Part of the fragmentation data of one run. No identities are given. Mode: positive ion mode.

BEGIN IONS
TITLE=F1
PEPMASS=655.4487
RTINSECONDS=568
158.9782 50
279.2324 52
290.2473 57
317.1844 94
397.2454 76
418.2758 53
587.3206 50
587.4628 999
588.3218 62
588.4739 482
589.4868 74
652.5004 50
653.4796 99
655.4556 108
END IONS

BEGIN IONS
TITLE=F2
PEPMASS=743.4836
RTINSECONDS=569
301.2090 624
302.2088 90
327.2239 336
419.2524 999
420.2517 197
437.2586 268
438.2650 69
487.2414 57
674.5472 64
675.5016 318
676.4838 59
676.5214 72
701.5131 139
741.5493 59
END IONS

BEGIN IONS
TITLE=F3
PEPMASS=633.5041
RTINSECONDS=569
119.0975 28
226.9489 64
293.2099 29
319.2077 24
321.2429 77
337.1888 26
351.1997 28
351.2487 29
377.2539 38
562.4468 71
631.4252 37
631.4786 145
631.5240 69
633.5110 999
END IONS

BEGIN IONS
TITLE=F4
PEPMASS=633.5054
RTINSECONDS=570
158.9633 41
226.9579 92
268.1157 48
285.2488 31
293.1951 31
319.2266 32
321.1989 28
321.3977 30
377.1924 29
377.2474 34
562.4434 77
563.3952 31
631.4866 111
633.5031 999
END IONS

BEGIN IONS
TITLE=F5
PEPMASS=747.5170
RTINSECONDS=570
327.2267 999
328.2299 203
419.2533 885
420.2558 253
421.2484 49
437.2666 240
438.2713 48
613.4835 43
680.5331 42
701.5060 362
702.5062 172
703.5223 70
744.5801 41
745.5681 52
END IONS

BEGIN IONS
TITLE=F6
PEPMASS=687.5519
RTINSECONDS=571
347.2260 52
365.1361 52
549.4471 161
550.4278 56
561.4512 96
562.4500 67
657.5015 54
684.5378 120
684.5861 160
685.3177 75
685.3624 56
685.4527 256
685.5275 321
687.5498 999
END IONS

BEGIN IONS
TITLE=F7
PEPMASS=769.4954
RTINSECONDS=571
226.9524 99
327.1635 99
327.2287 999
328.2366 193
419.2504 762
420.2177 75
420.2562 330
437.2685 199
633.5112 144
701.5035 456
702.5171 161
703.5167 75
703.5490 98
769.4977 108
END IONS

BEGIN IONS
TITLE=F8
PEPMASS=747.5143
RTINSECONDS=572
327.1401 58
327.2270 999
328.2313 199
419.2510 718
420.2606 228
421.2161 61
421.2599 56
437.2653 189
613.4818 150
701.5048 292
702.5027 225
744.5215 78
744.5840 80
745.5480 136
END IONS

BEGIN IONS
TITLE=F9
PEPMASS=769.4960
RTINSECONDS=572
158.9671 164
226.9593 181
327.2274 999
419.2509 712
420.2487 234
437.2708 259
487.2018 109
633.5092 175
634.5095 129
701.4999 321
702.5038 223
703.5403 108
723.4847 98
769.4901 218
END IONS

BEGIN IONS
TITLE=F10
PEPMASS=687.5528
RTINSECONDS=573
107.0931 53
135.0067 82
216.9265 73
273.1822 105
319.2133 60
549.4531 169
561.4426 60
657.4746 72
684.5198 117
684.5789 183
685.4277 351
685.5344 597
685.5784 322
687.5461 999
END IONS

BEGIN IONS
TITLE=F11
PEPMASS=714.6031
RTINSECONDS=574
158.9634 53
173.0270 59
333.1553 64
333.1899 55
411.2632 52
459.3155 54
575.3846 83
575.4746 96
576.4530 80
653.5172 52
711.4171 59
711.4821 106
712.5688 102
714.5992 999
END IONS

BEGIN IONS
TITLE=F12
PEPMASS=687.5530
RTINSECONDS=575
301.2171 65
321.1044 53
321.2437 160
347.2574 123
377.2785 76
437.2719 60
549.4554 96
549.4941 80
684.5311 73
684.5786 95
685.3606 88
685.4292 505
685.5359 598
687.5506 999
END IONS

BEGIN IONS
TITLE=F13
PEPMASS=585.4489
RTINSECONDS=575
137.0587 44
158.9736 59
216.9222 42
226.9519 63
333.2449 41
529.3881 126
530.3952 60
547.3673 41
583.4885 40
585.4503 999
END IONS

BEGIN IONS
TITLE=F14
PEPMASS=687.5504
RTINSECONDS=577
121.1077 57
319.2098 58
321.2386 70
347.2538 92
549.4106 109
549.4415 123
549.4816 67
550.4213 87
684.4811 89
684.5823 78
685.3326 77
685.4403 435
685.5398 762
687.5504 999
END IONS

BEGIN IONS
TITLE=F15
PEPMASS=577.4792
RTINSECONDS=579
207.0397 32
207.0643 73
208.0714 34
210.1161 58
211.0608 39
325.2159 29
329.1873 29
349.1469 31
507.3616 30
574.4558 36
574.5193 38
575.4218 47
575.4725 103
577.4794 999
END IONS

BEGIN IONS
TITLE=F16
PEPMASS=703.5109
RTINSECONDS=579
155.0309 171
158.9707 115
226.9522 710
421.2595 212
447.2280 126
447.2637 152
449.2829 114
549.4853 138
633.4546 129
633.5130 111
634.5108 136
701.5214 302
701.6349 137
703.5158 999
END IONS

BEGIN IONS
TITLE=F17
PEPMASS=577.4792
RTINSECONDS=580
207.0665 51
210.0843 19
210.1140 28
319.2219 60
575.3480 37
575.4160 27
575.4842 20
577.4753 999
END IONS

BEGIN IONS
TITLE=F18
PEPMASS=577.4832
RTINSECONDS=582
158.9655 43
209.0811 39
210.1136 102
213.0507 46
575.4277 55
575.4750 52
575.5233 41
577.4767 999
END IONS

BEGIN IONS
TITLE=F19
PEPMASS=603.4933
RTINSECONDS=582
158.9578 49
193.1047 65
193.1263 128
239.0876 77
270.9696 41
601.4155 44
601.4755 89
601.5291 45
603.4952 999
END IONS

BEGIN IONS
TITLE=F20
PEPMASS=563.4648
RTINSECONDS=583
151.1594 44
158.9648 67
197.0815 39
199.0569 80
210.1296 47
288.9569 39
561.3939 39
563.4693 999
END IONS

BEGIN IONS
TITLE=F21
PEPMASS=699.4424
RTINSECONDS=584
158.9665 57
563.3351 37
563.3768 98
563.4620 999
564.4657 349
565.4711 82
697.5558 31
END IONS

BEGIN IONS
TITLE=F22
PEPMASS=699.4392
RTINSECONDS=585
158.9670 61
183.0645 38
210.1587 49
222.9878 42
337.2351 41
386.9870 60
563.3326 69
563.4677 999
564.3509 40
564.4643 418
565.4187 41
633.4644 44
696.5878 57
697.5716 55
END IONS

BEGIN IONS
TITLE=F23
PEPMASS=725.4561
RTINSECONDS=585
589.3796 39
589.4791 461
590.4777 208
591.4782 45
685.4352 999
686.4429 481
687.4374 86
723.5608 59
END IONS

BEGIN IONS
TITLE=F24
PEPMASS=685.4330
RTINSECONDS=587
615.4945 7
685.4337 999
END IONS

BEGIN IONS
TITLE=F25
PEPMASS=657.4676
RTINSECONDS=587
419.3091 80
589.4813 999
590.4818 380
591.4656 85
END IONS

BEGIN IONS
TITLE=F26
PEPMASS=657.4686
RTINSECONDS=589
219.0473 32
301.2077 33
327.2368 34
359.2589 43
419.3100 213
420.3203 112
587.4444 34
589.4789 999
590.4820 408
591.4825 111
626.4991 64
627.4780 48
627.5138 52
655.6550 34
END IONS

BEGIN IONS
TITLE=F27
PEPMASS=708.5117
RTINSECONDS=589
383.1425 80
439.2048 195
440.2030 70
495.2632 999
496.2704 370
551.3273 704
552.2760 63
552.3248 287
607.3843 920
608.3870 240
663.4538 307
664.4286 199
705.5262 214
706.5192 86
END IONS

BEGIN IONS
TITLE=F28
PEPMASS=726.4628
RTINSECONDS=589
589.4794 35
685.4332 999
686.4355 459
687.4398 115
END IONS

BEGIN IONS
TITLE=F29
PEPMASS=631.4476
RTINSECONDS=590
226.9460 40
265.0916 31
285.2507 39
314.2728 52
563.3231 57
563.4577 999
564.3871 87
564.4577 264
565.4758 111
629.5247 64
END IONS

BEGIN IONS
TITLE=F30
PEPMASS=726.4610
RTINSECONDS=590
589.4781 87
590.4815 35
685.4326 999
686.4350 449
687.4402 113
END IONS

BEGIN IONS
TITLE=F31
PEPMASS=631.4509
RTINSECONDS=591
97.1070 59
265.1054 144
285.2452 72
291.2270 60
313.2548 81
346.2375 55
358.2857 60
563.3418 125
563.4644 999
564.4653 555
565.4622 225
611.5209 64
629.4612 102
629.5263 203
END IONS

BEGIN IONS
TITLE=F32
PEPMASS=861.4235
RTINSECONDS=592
158.9668 505
198.1272 217
226.9507 999
294.9406 83
321.2307 46
421.2081 54
590.4705 47
728.4641 42
728.5280 78
728.5913 101
729.6226 57
858.5218 53
858.6255 45
858.6935 73
END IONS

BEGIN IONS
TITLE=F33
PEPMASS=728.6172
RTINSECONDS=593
589.4721 76
590.4860 51
685.4345 999
686.4375 516
687.4471 119
696.5937 63
728.6144 248
END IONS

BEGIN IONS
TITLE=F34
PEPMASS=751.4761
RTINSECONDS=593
158.9675 209
329.2393 99
551.3317 110
615.4911 999
616.4266 78
616.4967 555
617.4877 116
685.3999 98
686.4133 98
686.4596 138
687.5286 106
689.6053 81
747.6014 81
749.5352 166
END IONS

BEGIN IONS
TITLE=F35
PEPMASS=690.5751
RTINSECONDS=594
211.2098 76
377.2972 61
433.3380 70
563.4543 124
686.3798 86
686.4417 239
687.2825 60
687.4388 999
687.5543 438
688.2809 59
688.4407 230
688.4994 160
688.5649 469
690.5771 375
END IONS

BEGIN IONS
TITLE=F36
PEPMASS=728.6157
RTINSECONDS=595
349.1987 40
589.4818 66
685.4357 999
686.4388 476
687.4429 128
696.5899 67
697.5922 34
728.6156 276
END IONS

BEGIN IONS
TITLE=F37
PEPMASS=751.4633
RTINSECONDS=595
158.9567 65
301.2090 75
383.3211 74
419.2432 87
437.2687 78
615.4963 999
616.4947 311
682.5767 141
683.5589 94
684.6017 67
685.4384 98
687.5555 108
747.4916 72
749.5177 71
END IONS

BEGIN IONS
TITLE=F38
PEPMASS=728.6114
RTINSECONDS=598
589.4694 56
590.4824 45
685.4315 999
686.4364 438
687.4405 139
728.6118 141
END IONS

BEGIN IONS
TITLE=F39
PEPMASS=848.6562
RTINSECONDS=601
158.9689 151
165.1184 64
216.9275 89
226.9520 479
252.9742 68
715.5408 124
715.5873 129
716.5085 77
717.5906 73
779.5571 85
845.4609 76
845.5909 86
846.6287 106
848.6638 999
END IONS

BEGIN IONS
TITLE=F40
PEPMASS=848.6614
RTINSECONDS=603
184.8907 44
194.1399 46
216.9317 78
222.1675 45
226.9444 258
264.9989 44
589.3571 51
615.4860 49
713.5686 72
715.5997 120
781.5675 53
845.5993 71
846.6973 58
848.6639 999
END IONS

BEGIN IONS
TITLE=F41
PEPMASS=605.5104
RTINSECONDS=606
124.0832 23
135.0055 22
158.9353 19
200.9546 36
235.0985 32
264.2719 21
326.2963 19
336.9152 25
439.3805 23
586.2973 21
603.4174 19
603.5011 69
605.5072 999
END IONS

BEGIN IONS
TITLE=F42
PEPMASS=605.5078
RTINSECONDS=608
177.0512 9
196.9935 8
200.9518 23
233.0636 7
234.0795 8
237.0893 7
237.1074 8
241.1135 8
298.2731 10
326.3261 11
350.2751 7
603.4282 18
603.5037 20
605.5082 999
END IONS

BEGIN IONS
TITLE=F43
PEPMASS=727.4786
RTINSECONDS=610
158.9597 57
183.0704 46
363.1512 49
363.1830 60
591.4946 999
592.4972 470
593.4398 41
593.5107 81
685.3442 82
685.4343 477
686.3810 92
686.4449 132
687.4389 69
725.5580 37
END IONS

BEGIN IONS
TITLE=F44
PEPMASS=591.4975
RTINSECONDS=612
139.1081 40
220.1322 50
588.5407 40
589.5057 63
591.4935 999
END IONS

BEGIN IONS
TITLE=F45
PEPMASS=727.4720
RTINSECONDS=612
158.9685 50
363.1921 34
589.4760 37
591.4955 999
592.3807 50
592.4970 298
593.5002 98
685.4424 246
686.4372 119
687.4370 36
END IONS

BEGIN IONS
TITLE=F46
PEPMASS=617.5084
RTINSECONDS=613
137.0501 51
249.0986 46
250.1129 67
314.2546 44
333.2278 61
615.5070 79
617.5092 999
END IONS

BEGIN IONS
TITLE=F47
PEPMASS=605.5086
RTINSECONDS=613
184.9687 33
237.0791 34
237.1131 59
605.5072 999
END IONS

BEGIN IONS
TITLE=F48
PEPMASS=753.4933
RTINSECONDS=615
158.9698 47
617.5062 999
618.5128 488
619.5070 110
END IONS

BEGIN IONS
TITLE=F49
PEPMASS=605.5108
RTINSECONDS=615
197.0803 60
237.1024 49
530.5807 48
565.4246 76
603.3560 71
603.3983 93
605.5125 999
END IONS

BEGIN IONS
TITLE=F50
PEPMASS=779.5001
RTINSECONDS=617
158.9657 96
525.3289 31
643.3168 36
643.3619 42
643.4329 116
643.5221 999
644.3659 62
644.5323 407
645.4822 42
645.5325 127
776.5455 74
END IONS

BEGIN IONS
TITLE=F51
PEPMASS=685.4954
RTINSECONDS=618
617.3743 37
617.5090 999
618.4313 57
618.5080 381
619.4847 50
619.5161 61
END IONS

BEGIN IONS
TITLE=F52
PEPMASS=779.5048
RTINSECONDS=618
116.0732 69
158.9686 79
205.0548 75
226.9530 105
494.3007 64
643.3654 140
643.4041 174
643.5208 999
644.5203 528
645.4998 153
645.5325 154
715.5729 68
775.6317 65
777.5624 113
END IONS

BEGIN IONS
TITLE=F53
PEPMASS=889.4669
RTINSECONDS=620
156.1734 35
158.9679 403
226.9558 999
227.9509 34
294.9135 59
294.9387 140
617.5085 37
885.6479 33
886.6218 33
887.6838 76
END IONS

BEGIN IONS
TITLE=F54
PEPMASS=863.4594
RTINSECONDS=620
135.0073 61
158.9678 407
210.1671 80
216.9232 58
226.9236 135
226.9536 999
227.9584 67
287.1440 54
294.9546 59
859.6526 58
860.5729 67
860.6852 61
861.6169 50
861.6670 53
END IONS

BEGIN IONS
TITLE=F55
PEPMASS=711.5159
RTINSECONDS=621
361.2696 74
495.2583 49
551.3242 43
591.5137 41
643.4341 157
643.5314 999
644.3974 42
644.4631 100
644.5295 453
645.5361 122
646.5322 47
707.5251 47
709.4354 41
709.6012 50
END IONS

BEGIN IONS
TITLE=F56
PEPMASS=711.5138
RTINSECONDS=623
339.2899 67
342.1691 36
361.2422 51
361.2723 48
643.3226 33
643.3787 84
643.5222 999
644.3006 30
644.5276 384
645.5302 143
709.6064 44
END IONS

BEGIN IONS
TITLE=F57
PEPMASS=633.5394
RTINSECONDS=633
158.9660 183
167.0601 85
226.9097 48
226.9542 649
261.1108 86
299.0603 35
305.1514 29
343.1615 31
363.0287 30
630.4533 29
630.5505 29
631.4434 34
631.5132 53
633.5391 999
END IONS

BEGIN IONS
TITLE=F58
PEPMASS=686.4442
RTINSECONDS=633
216.9262 71
261.1110 112
286.2266 50
353.3236 56
398.2839 51
617.4147 89
617.5120 999
618.4443 101
618.5096 387
619.4534 104
619.5297 241
620.5309 84
622.5320 60
END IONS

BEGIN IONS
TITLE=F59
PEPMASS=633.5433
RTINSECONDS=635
147.1108 69
158.9696 280
159.9692 75
175.1480 62
226.9525 883
227.9543 78
261.1084 143
262.1112 79
294.9297 66
340.3140 48
505.3173 47
630.4149 94
631.5047 71
633.5396 999
END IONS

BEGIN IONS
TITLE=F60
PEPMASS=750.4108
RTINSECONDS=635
226.9510 82
617.5098 260
709.2313 45
709.3777 999
710.0924 47
710.2939 85
710.3755 502
711.2449 55
711.3808 420
712.3452 85
712.3835 125
747.5659 64
748.5854 49
750.4099 55
END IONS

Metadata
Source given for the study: animalia
Acquired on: maXis
Preparation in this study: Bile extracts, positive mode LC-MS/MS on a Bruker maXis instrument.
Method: positive mode LC-MS/MS, maXis
Material: bile
Title: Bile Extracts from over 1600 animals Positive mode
